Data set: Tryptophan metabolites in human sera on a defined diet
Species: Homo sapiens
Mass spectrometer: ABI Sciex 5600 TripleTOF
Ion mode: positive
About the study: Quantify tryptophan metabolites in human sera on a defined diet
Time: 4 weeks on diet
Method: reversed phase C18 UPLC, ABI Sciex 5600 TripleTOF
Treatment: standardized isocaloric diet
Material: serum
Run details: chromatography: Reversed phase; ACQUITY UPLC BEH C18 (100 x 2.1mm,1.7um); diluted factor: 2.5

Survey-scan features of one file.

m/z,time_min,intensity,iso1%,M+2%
122.107,0.12,1.8e2,-,-
270.309,0.16,9.4e1,-,-
116.117,0.19,2.9e1,-,-
82.020,0.19,2.9e1,-,-
68.998,0.19,2.4e1,-,-
126.982,0.23,2.8e2,-,-
157.113,0.23,1.2e2,-,-
125.997,0.23,8.5e1,-,-
148.108,0.23,7.0e1,-,-
141.997,0.23,6.9e1,-,-
167.126,0.27,4.9e1,-,-
148.088,0.27,4.7e1,-,-
84.951,0.27,4.5e1,-,-
391.333,0.31,6.2e2,-,-
234.117,0.31,4.3e2,-,-
205.109,0.31,4.1e2,-,-
253.208,0.31,2.4e2,-,-
138.067,0.31,2.1e2,-,-
188.076,0.31,2.1e2,-,-
129.982,0.31,1.9e2,-,-
130.018,0.31,1.9e2,-,-
162.988,0.31,1.9e2,-,-
102.100,0.31,1.9e2,-,-
253.984,0.31,1.8e2,-,-
187.975,0.31,1.6e2,-,-
181.954,0.31,1.5e2,-,-
109.086,0.31,1.4e2,-,-
135.128,0.31,1.1e2,-,-
122.091,0.31,9.4e1,-,-
120.091,0.31,8.3e1,-,-
172.009,0.31,7.4e1,-,-
88.082,0.31,7.1e1,-,-
125.107,0.31,6.3e1,-,-
197.148,0.42,5.9e1,-,-
242.284,0.42,3.8e1,-,-
99.126,0.42,3.4e1,-,-
167.934,0.46,1.7e2,-,-
354.364,0.46,1.5e2,-,-
128.983,0.46,1.4e2,-,-
234.009,0.46,1.2e2,-,-
